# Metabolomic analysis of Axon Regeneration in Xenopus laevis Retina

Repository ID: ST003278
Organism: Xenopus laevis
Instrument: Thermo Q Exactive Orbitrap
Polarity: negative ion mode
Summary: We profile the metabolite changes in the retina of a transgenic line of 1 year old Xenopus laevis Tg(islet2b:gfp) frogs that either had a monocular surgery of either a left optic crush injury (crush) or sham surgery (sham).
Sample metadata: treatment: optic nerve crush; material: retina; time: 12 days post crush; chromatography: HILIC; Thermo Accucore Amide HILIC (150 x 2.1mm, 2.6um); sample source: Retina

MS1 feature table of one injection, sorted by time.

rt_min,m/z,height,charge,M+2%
0.53,259.8164,3.3e4,-,-
0.53,224.8031,2.5e4,-,-
0.53,172.0973,2.5e4,-,-
0.53,203.7986,2.4e4,-,-
0.53,158.0715,2.3e4,-,-
0.53,209.0613,2.2e4,-,-
0.53,172.1035,2.1e4,-,-
0.53,172.0726,2.1e4,-,-
0.53,223.0022,1.9e4,-,-
0.53,173.8282,1.9e4,-,-
0.53,318.0872,1.8e4,-,-
0.53,423.2077,1.8e4,-,-
0.53,134.8936,1.8e4,-,-
0.53,252.1087,1.8e4,-,-
0.53,159.8445,1.8e4,-,-
0.53,117.0195,1.7e4,-,-
0.53,171.8300,1.7e4,-,-
0.53,153.8678,1.7e4,-,-
0.53,172.0686,1.7e4,-,-
0.53,182.8738,1.5e4,-,-
0.53,115.9196,1.5e4,-,-
0.53,373.2150,1.5e4,-,-
0.53,224.0771,1.3e4,-,-
0.53,144.0558,1.3e4,-,-
0.53,266.0705,1.3e4,-,-
0.53,276.1105,1.2e4,-,-
0.53,126.9040,1.1e4,-,-
0.53,248.9732,1.0e4,-,-
0.53,159.0655,1.0e4,-,-
0.53,262.1200,1.0e4,-,-
0.55,387.0262,1.0e4,-,-
0.57,164.8352,1.8e5,-,-
0.57,359.1993,1.0e4,-,-
0.59,159.8681,2.4e5,-,-
0.59,180.8990,1.9e5,-,-
0.59,180.9724,1.3e5,-,-
0.59,146.9377,1.3e5,-,-
0.59,170.8701,1.2e5,-,-
0.59,248.9605,8.1e4,-,-
0.59,172.8671,6.6e4,-,-
0.59,316.9481,4.5e4,-,-
0.59,234.7614,3.3e4,-,-
0.59,179.9021,3.0e4,-,-
0.59,126.8799,2.8e4,-,-
0.59,128.8770,1.6e4,-,-
0.59,84.0078,1.0e4,-,-
0.60,139.0010,3.0e5,-,-
0.60,142.8957,2.4e5,-,-
0.60,187.8605,1.9e5,-,-
0.60,164.0040,1.5e5,-,-
0.60,125.8981,1.4e5,-,-
0.60,128.9585,6.6e4,-,-
0.60,118.0135,6.1e4,-,-
0.60,129.9748,5.3e4,-,-
0.60,121.9120,5.2e4,-,-
0.60,224.8036,5.2e4,-,-
0.60,188.9325,3.9e4,-,-
0.60,256.0496,3.9e4,-,-
0.60,148.9056,3.3e4,-,-
0.60,108.9345,2.9e4,-,-
0.60,258.9161,2.6e4,-,-
0.60,209.8334,1.5e4,-,-
0.60,261.1440,1.4e4,-,-
0.60,405.2047,1.3e4,-,-
0.60,237.7953,1.2e4,-,-
0.60,210.0711,1.0e4,-,-
0.60,308.9981,1.0e4,-,-
0.62,158.9901,3.9e5,-,-
0.62,82.9706,2.1e5,-,-
0.62,168.9887,1.2e5,-,-
0.62,177.8648,5.4e4,-,-
0.62,139.8960,2.8e4,-,-
0.62,112.9865,2.6e4,-,-
0.62,213.9822,2.6e4,-,-
0.62,179.8617,2.5e4,-,-
0.62,172.1091,2.2e4,-,-
0.62,387.0784,2.0e4,-,-
0.62,267.8134,1.8e4,-,-
0.62,181.8601,1.8e4,-,-
0.62,200.8713,1.2e4,-,-
0.62,436.0717,1.1e4,-,-
0.62,197.9226,1.1e4,-,-
0.66,136.8607,3.2e5,-,-
0.66,87.0021,3.1e4,-,-
0.67,162.9816,2.9e5,-,-
0.67,258.9848,4.8e4,-,-
0.67,489.2777,2.1e4,-,-
0.69,246.8050,4.3e5,-,-
0.69,128.9586,4.1e5,-,-
0.69,178.8797,4.0e5,-,-
0.69,178.8149,3.8e5,-,-
0.69,132.8643,3.4e5,-,-
0.69,176.8167,3.3e5,-,-
0.69,144.8939,3.3e5,-,-
0.69,137.0082,3.2e5,-,-
0.69,345.1836,3.1e5,-,-
0.69,235.9260,3.1e5,-,-
0.69,207.8364,3.1e5,-,-
0.69,135.9700,2.9e5,-,-
0.69,205.8393,2.9e5,-,-
